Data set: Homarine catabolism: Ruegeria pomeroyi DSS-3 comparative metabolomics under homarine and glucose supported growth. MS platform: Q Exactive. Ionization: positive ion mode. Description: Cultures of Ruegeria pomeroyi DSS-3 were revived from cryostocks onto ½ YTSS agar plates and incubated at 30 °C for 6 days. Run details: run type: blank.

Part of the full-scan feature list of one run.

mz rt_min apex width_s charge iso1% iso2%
108.057 11.93 2.3e4 8 - - -
124.100 11.93 2.0e4 10 - - -
151.097 11.93 1.9e4 76 - - -
210.059 11.93 1.9e4 40 - - -
137.082 11.93 1.9e4 11 - - -
245.079 11.93 1.8e4 55 - - -
272.143 11.93 1.7e4 90 - - -
85.040 11.93 1.7e4 48 - - -
192.175 11.93 1.7e4 29 - - -
141.066 11.93 1.7e4 8 - - -
156.077 11.93 1.6e4 55 - - -
121.076 11.93 1.6e4 17 - - -
122.060 11.93 1.5e4 6 - - -
415.101 11.93 1.5e4 12 - - -
450.168 11.93 1.4e4 7 - - -
112.062 11.94 1.4e5 12 - - -
105.043 11.94 1.3e5 49 - - -
80.050 11.94 9.9e4 217 - - -
70.066 11.94 6.3e4 28 - - -
96.056 11.94 6.1e4 13 - - -
96.045 11.94 5.4e4 17 - - -
367.094 11.94 3.9e4 94 - - -
744.130 11.94 3.8e4 14 - - -
722.148 11.94 3.6e4 10 - - -
120.056 11.94 3.6e4 7 - - -
107.061 11.94 3.0e4 17 - - -
366.109 11.94 1.6e4 65 - - -
151.087 11.94 1.4e4 27 - - -
91.051 11.96 4.3e4 176 - - -
344.014 11.96 3.7e4 12 - - -
136.062 11.96 3.5e4 195 - - -
120.091 11.96 1.9e4 40 - - -
134.097 11.96 1.6e4 95 - - -
167.107 11.96 1.4e4 88 - - -
405.947 11.96 1.4e4 9 - - -
88.076 11.98 1.3e5 227 - - -
363.036 11.98 8.2e4 11 1 18 -
277.098 11.98 2.4e4 56 - - -
177.133 11.98 2.1e4 44 - - -
383.965 11.98 1.8e4 11 - - -
98.097 11.98 1.5e4 27 - - -
367.992 11.99 1.1e5 11 - - -
389.973 11.99 6.3e4 10 - - -
141.000 11.99 5.1e4 54 - - -
563.939 11.99 3.0e4 10 - - -
445.969 11.99 1.9e4 11 - - -
423.986 11.99 1.4e4 4 - - -
302.019 12.01 3.2e4 10 - - -
179.035 12.01 1.5e4 65 - - -
144.138 12.01 1.4e4 186 - - -
88.051 12.02 2.8e4 235 - - -
541.956 12.02 2.4e4 10 - - -
88.040 12.02 1.5e4 29 - - -
142.050 12.04 2.4e4 11 - - -
205.082 12.04 2.0e4 15 - - -
98.985 12.04 1.4e4 89 - - -
349.018 12.04 1.3e4 26 - - -
188.055 12.05 7.6e4 11 - - -
160.060 12.05 5.4e4 9 - - -
114.055 12.05 3.2e4 11 - - -
212.074 12.05 3.0e4 19 - - -
232.019 12.05 2.1e4 12 - - -
226.011 12.05 2.0e4 10 - - -
233.112 12.05 1.3e4 21 - - -
360.324 12.07 2.1e4 45 - - -
134.045 12.09 8.6e4 17 - - -
73.040 12.09 5.1e4 290 - - -
84.912 12.09 2.2e4 131 - - -
356.881 12.10 6.8e4 24 - - -
236.072 12.12 3.4e4 55 - - -
82.946 12.12 1.6e4 37 - - -
354.012 12.12 1.4e4 8 - - -
294.973 12.14 4.5e4 20 - - -
106.053 12.14 2.7e4 74 - - -
126.092 12.14 1.5e4 69 - - -
178.009 12.15 2.9e4 14 - - -
278.995 12.15 2.7e4 128 - - -
354.939 12.15 1.9e4 21 - - -
159.077 12.17 3.1e4 24 - - -
279.903 12.17 2.3e4 22 - - -
338.870 12.17 2.1e4 32 - - -
144.081 12.17 1.4e4 35 - - -
357.880 12.18 1.6e4 24 - - -
115.123 12.20 5.1e4 97 - - -
358.877 12.20 1.4e4 15 - - -
416.847 12.22 3.4e4 23 - - -
372.855 12.22 1.5e4 39 - - -
176.103 12.23 4.4e4 18 - - -
80.949 12.23 4.3e4 37 - - -
274.932 12.23 2.6e4 32 - - -
198.085 12.23 1.9e4 8 - - -
276.119 12.25 5.9e4 11 - - -
474.894 12.25 4.3e4 40 1 29 18
478.865 12.25 3.2e4 38 1 34 -
298.101 12.25 1.8e4 12 - - -
452.881 12.29 1.4e4 36 - - -
382.877 12.32 1.6e4 28 - - -
162.998 12.35 2.6e4 11 - - -
189.005 12.37 1.3e5 11 - - -
227.082 12.37 3.4e4 10 - - -
208.050 12.37 3.3e4 9 - - -
333.039 12.37 3.2e4 8 - - -
202.033 12.37 3.1e4 9 - - -
204.979 12.37 2.7e4 11 - - -
346.066 12.37 2.5e4 7 - - -
226.048 12.37 2.1e4 11 - - -
107.967 12.37 1.9e4 37 - - -
400.955 12.37 1.5e4 10 - - -
243.059 12.38 7.6e4 11 1 14 -
311.057 12.38 5.3e4 8 - - -
182.997 12.38 3.9e4 10 - - -
265.041 12.38 3.6e4 10 - - -
224.015 12.38 2.1e4 12 - - -
330.089 12.38 1.8e4 6 - - -
334.971 12.38 1.4e4 6 - - -
134.081 12.40 2.9e4 13 - - -
228.998 12.40 2.3e4 14 - - -
196.955 12.40 1.4e4 32 - - -
161.092 12.42 1.4e4 31 - - -
293.031 12.45 3.1e4 9 - - -
149.060 12.45 1.4e4 96 - - -
140.107 12.45 1.3e4 55 - - -
127.025 12.47 1.1e5 10 - - -
238.977 12.47 4.5e4 9 - - -
258.021 12.47 3.7e4 11 - - -
277.053 12.47 1.5e4 4 - - -
195.013 12.48 9.9e4 10 - - -
232.969 12.48 4.8e4 10 - - -
190.057 12.48 4.0e4 11 - - -
172.024 12.48 3.4e4 10 - - -
214.057 12.48 3.1e4 11 - - -
215.988 12.48 2.6e4 8 - - -
236.039 12.48 2.2e4 10 - - -
254.951 12.48 1.6e4 10 - - -
280.003 12.50 1.5e4 8 - - -
549.169 12.52 1.4e4 8 - - -
190.993 12.53 1.6e4 7 - - -
137.984 12.55 5.3e4 45 - - -
571.151 12.55 1.5e4 7 - - -
415.101 12.65 1.5e4 15 - - -
437.101 12.67 1.6e4 10 - - -
435.105 12.68 3.8e4 16 - - -
105.045 12.68 3.1e4 126 - - -
730.299 12.68 3.0e4 10 - - -
545.110 12.68 1.4e4 15 - - -
731.303 12.70 1.1e5 10 - - -
399.128 12.70 1.1e5 15 - - -
434.137 12.70 6.7e4 14 - - -
392.116 12.70 3.1e4 12 - - -
140.037 12.70 3.0e4 14 - - -
433.103 12.70 2.7e4 15 - - -
374.137 12.70 2.1e4 10 - - -
417.125 12.70 1.9e4 13 - - -
97.065 12.70 1.6e4 143 - - -
815.283 12.70 1.6e4 9 - - -
460.125 12.70 1.4e4 15 - - -
371.187 12.72 9.5e4 13 - - -
461.128 12.72 9.4e4 15 - - -
588.234 12.72 3.8e4 12 - - -
726.347 12.72 3.4e4 9 - - -
375.139 12.72 2.3e4 14 - - -
462.123 12.72 1.9e4 14 - - -
337.153 12.72 1.8e4 14 - - -
747.270 12.72 1.8e4 8 - - -
495.115 12.72 1.4e4 17 - - -
374.194 12.73 1.6e4 13 - - -
395.118 12.73 1.6e4 10 - - -
141.000 12.75 3.8e4 6 - - -
477.104 12.75 2.3e4 14 - - -
455.123 12.75 1.6e4 12 - - -
483.110 12.76 3.9e4 16 - - -
418.159 12.76 2.7e4 14 - - -
179.162 12.76 1.5e4 56 - - -
398.124 12.76 1.3e4 14 - - -
162.985 12.83 1.6e4 54 - - -
141.000 12.85 2.8e4 4 - - -
322.910 12.88 1.7e4 70 - - -
141.000 12.90 3.5e4 19 - - -
106.053 12.91 1.9e4 13 - - -
357.880 12.91 1.4e4 67 - - -
374.853 12.91 1.4e4 67 - - -
316.955 12.93 3.0e4 71 - - -
84.058 12.93 2.6e4 95 - - -
199.181 12.93 1.5e4 55 - - -
382.877 12.95 1.4e4 53 - - -
178.058 12.95 1.4e4 94 - - -
178.993 12.98 3.4e4 20 - - -
280.900 12.98 2.3e4 45 - - -
200.975 13.01 1.3e4 19 - - -
316.859 13.05 1.8e4 42 - - -
234.910 13.06 1.9e4 71 - - -
165.071 13.06 1.6e4 20 - - -
478.866 13.08 2.7e4 41 - - -
240.918 13.10 3.3e4 68 - - -
106.053 13.10 1.9e4 12 - - -
299.943 13.12 2.8e4 67 - - -
197.122 13.12 2.0e4 48 - - -
358.877 13.13 1.6e4 69 - - -
294.877 13.15 3.0e4 69 - - -
378.862 13.15 2.4e4 63 - - -
416.862 13.15 1.7e4 48 - - -
168.946 13.16 4.0e4 67 - - -
353.905 13.20 2.2e4 59 - - -
402.884 13.20 1.4e4 28 - - -
234.918 13.21 3.3e4 66 - - -
438.829 13.21 1.5e4 60 - - -
278.903 13.23 1.2e5 71 - - -
300.885 13.23 4.2e4 69 - - -
256.892 13.23 1.4e4 55 - - -
135.102 13.23 1.3e4 105 - - -
106.972 13.25 1.6e4 67 - - -
126.103 13.28 1.6e4 35 - - -
141.000 13.30 3.1e4 6 - - -
275.928 13.30 2.9e4 69 - - -
399.891 13.30 2.3e4 48 - - -
107.967 13.31 1.7e4 72 - - -
140.037 13.31 1.6e4 9 - - -
315.921 13.33 3.9e4 67 - - -
300.977 13.33 3.4e4 71 - - -
106.053 13.33 1.7e4 5 - - -
318.896 13.33 1.5e4 41 - - -
78.956 13.35 6.3e4 91 - - -
375.887 13.38 2.2e4 64 - - -
298.909 13.40 1.9e4 50 - - -
274.894 13.41 1.5e4 70 - - -
146.926 13.41 1.5e4 65 - - -
136.950 13.43 1.8e4 65 - - -
319.930 13.43 1.4e4 92 - - -
166.065 13.46 5.3e4 130 - - -
202.922 13.46 5.2e4 63 - - -
184.920 13.46 1.9e4 69 - - -
218.936 13.48 8.0e4 72 - - -
112.062 13.48 6.5e4 17 - - -
138.091 13.48 6.2e4 16 - - -
140.959 13.48 5.6e4 93 - - -
96.056 13.48 2.5e4 22 - - -
120.056 13.48 1.9e4 13 - - -
86.097 13.48 1.7e4 12 - - -
140.021 13.50 3.6e4 107 - - -
141.000 13.50 3.4e4 4 - - -
452.881 13.51 1.9e4 71 - - -
250.892 13.51 1.7e4 61 - - -
140.037 13.51 1.6e4 17 - - -
162.929 13.53 4.5e4 70 - - -
157.029 13.55 4.0e4 128 - - -
186.944 13.56 2.5e4 61 - - -
407.006 13.56 2.0e4 15 - - -
197.009 13.58 1.8e4 45 - - -
165.071 13.58 1.6e4 43 - - -
268.893 13.58 1.6e4 60 - - -
167.013 13.60 2.2e4 61 - - -
447.028 13.61 5.6e4 14 - - -
157.042 13.61 4.2e4 13 - - -
252.046 13.61 2.2e4 31 - - -
203.956 13.63 6.4e4 69 - - -
413.014 13.63 5.2e4 16 - - -
490.992 13.63 2.1e4 17 - - -
469.010 13.65 6.1e4 13 1 21 -
368.054 13.65 3.1e4 14 - - -
160.901 13.65 2.3e4 65 - - -
140.037 13.65 1.5e4 7 - - -
392.036 13.66 2.3e4 14 - - -
448.025 13.66 1.8e4 14 - - -
108.058 13.66 1.5e4 15 - - -
218.896 13.68 2.1e4 62 - - -
163.033 13.70 2.0e4 58 - - -
120.973 13.70 1.8e4 66 - - -
217.970 13.71 8.9e4 9 - - -
239.952 13.71 2.5e4 9 - - -
258.996 13.71 2.3e4 10 - - -
233.944 13.71 2.1e4 9 - - -
294.006 13.71 1.7e4 10 - - -
212.986 13.73 1.6e4 21 - - -
122.007 13.75 3.3e4 71 - - -
138.091 13.78 6.3e4 7 - - -
124.041 13.81 3.3e4 30 - - -
220.925 13.86 3.4e4 15 - - -
96.958 13.86 3.1e4 73 - - -
164.930 13.88 1.7e4 18 - - -
141.051 13.89 4.8e4 118 - - -
142.948 13.89 2.9e4 14 - - -
138.091 13.91 6.1e4 7 - - -
338.886 13.91 2.5e4 15 - - -
140.037 13.91 1.8e4 8 - - -
88.076 13.93 9.7e4 37 - - -
239.923 13.93 4.3e4 11 - - -
157.074 13.93 2.4e4 29 - - -
318.894 13.93 1.6e4 30 - - -
498.855 13.93 1.5e4 8 - - -
340.081 13.95 3.0e4 11 - - -
373.895 13.95 1.7e4 10 - - -
223.945 13.95 1.6e4 9 - - -
276.921 13.95 1.4e4 16 - - -
180.894 13.96 7.4e4 11 - - -
240.957 13.96 5.5e4 11 - - -
204.913 13.96 2.4e4 14 - - -
205.947 13.96 1.6e4 11 - - -
284.870 13.98 4.3e4 7 - - -
224.979 13.98 3.4e4 13 - - -
281.983 13.98 2.5e4 8 - - -
148.061 13.98 2.4e4 16 - - -
300.844 13.98 1.7e4 10 - - -
254.939 13.98 1.7e4 17 - - -
360.906 13.98 1.7e4 7 - - -
356.839 13.98 1.6e4 9 - - -
354.026 13.98 1.4e4 12 - - -
123.117 13.98 1.4e4 152 - - -
278.862 13.99 8.3e4 10 - - -
382.837 13.99 5.5e4 8 - - -
338.924 13.99 5.1e4 10 - - -
398.812 13.99 2.9e4 8 - - -
303.914 13.99 2.4e4 8 - - -
236.890 13.99 2.4e4 9 - - -
297.898 13.99 2.3e4 10 - - -
264.884 13.99 2.1e4 12 - - -
319.879 13.99 1.7e4 7 - - -
322.947 13.99 1.7e4 9 - - -
294.836 13.99 1.6e4 7 - - -
198.944 13.99 1.6e4 14 - - -
158.913 14.01 7.2e4 15 - - -
220.916 14.01 6.9e4 14 - - -
377.882 14.01 2.9e4 9 - - -
98.985 14.01 1.8e4 29 - - -
270.148 14.01 1.8e4 8 - - -
460.815 14.01 1.4e4 10 - - -
401.869 14.01 1.4e4 6 - - -
141.000 14.03 4.0e4 37 - - -
340.865 14.03 3.1e4 12 - - -
412.891 14.03 2.7e4 11 - - -
417.846 14.03 2.3e4 9 - - -
273.906 14.03 2.1e4 10 - - -
492.876 14.03 1.9e4 9 - - -
450.904 14.03 1.7e4 10 - - -
144.934 14.03 1.4e4 12 - - -
293.098 14.03 1.4e4 11 - - -
257.932 14.04 1.0e5 11 - - -
372.926 14.04 4.4e4 10 - - -
240.906 14.04 3.3e4 9 - - -
176.962 14.04 2.9e4 14 - - -
261.943 14.04 2.2e4 15 - - -
215.961 14.04 1.5e4 13 - - -
722.863 14.04 1.4e4 8 - - -
199.939 14.04 1.3e4 14 - - -
486.859 14.06 2.2e4 10 - - -
607.870 14.06 2.2e4 7 - - -
445.949 14.06 1.6e4 10 - - -
487.921 14.08 3.3e4 10 - - -
602.915 14.08 3.1e4 9 - - -
268.951 14.08 1.8e4 30 - - -
330.954 14.08 1.4e4 7 - - -
675.935 14.08 1.4e4 7 - - -
215.081 14.09 1.3e5 12 - - -
717.908 14.09 2.4e4 10 - - -
601.852 14.09 1.7e4 8 - - -
367.971 14.11 7.0e4 28 - - -
186.956 14.11 2.6e4 7 - - -
355.368 14.11 1.7e4 24 - - -
97.051 14.11 1.3e4 7 - - -
832.902 14.12 1.4e4 10 - - -
259.098 14.12 1.4e4 6 - - -
420.332 14.14 1.7e4 116 - - -
827.946 14.16 3.0e4 23 - - -
177.045 14.17 3.0e4 9 - - -
767.971 14.17 1.7e4 17 - - -
825.469 14.17 1.3e4 7 - - -
882.966 14.19 1.5e4 17 - - -
160.019 14.19 1.5e4 9 - - -
141.000 14.21 4.4e4 19 - - -
292.039 14.21 1.7e4 8 - - -
221.008 14.21 1.5e4 12 - - -
333.969 14.24 7.2e4 13 - - -
218.975 14.24 6.3e4 21 - - -
881.487 14.24 4.1e4 14 - - -
153.957 14.24 3.2e4 23 - - -
278.012 14.24 2.4e4 14 - - -
651.500 14.24 2.1e4 11 - - -
246.021 14.24 1.5e4 24 - - -
365.011 14.26 1.3e5 7 - - -
179.010 14.26 6.9e4 21 - - -
249.020 14.26 6.8e4 8 - - -
482.965 14.26 5.9e4 28 - - -
765.495 14.26 4.1e4 13 - - -
391.958 14.26 4.0e4 7 - - -
407.936 14.26 3.9e4 12 - - -
596.898 14.26 2.8e4 15 - - -
106.053 14.26 2.6e4 65 - - -
325.999 14.26 2.4e4 26 - - -
690.971 14.26 2.2e4 7 - - -
599.955 14.26 1.6e4 24 - - -
149.117 14.26 1.4e4 68 - - -
137.096 14.26 1.4e4 10 - - -
575.977 14.27 1.1e5 7 - - -
232.991 14.27 8.8e4 8 - - -
460.983 14.27 8.2e4 7 - - -
138.091 14.27 8.1e4 48 - - -
292.942 14.27 7.2e4 13 - - -
135.032 14.27 6.7e4 8 - - -
116.002 14.27 6.3e4 8 - - -
366.910 14.27 5.2e4 11 - - -
481.904 14.27 4.6e4 19 - - -
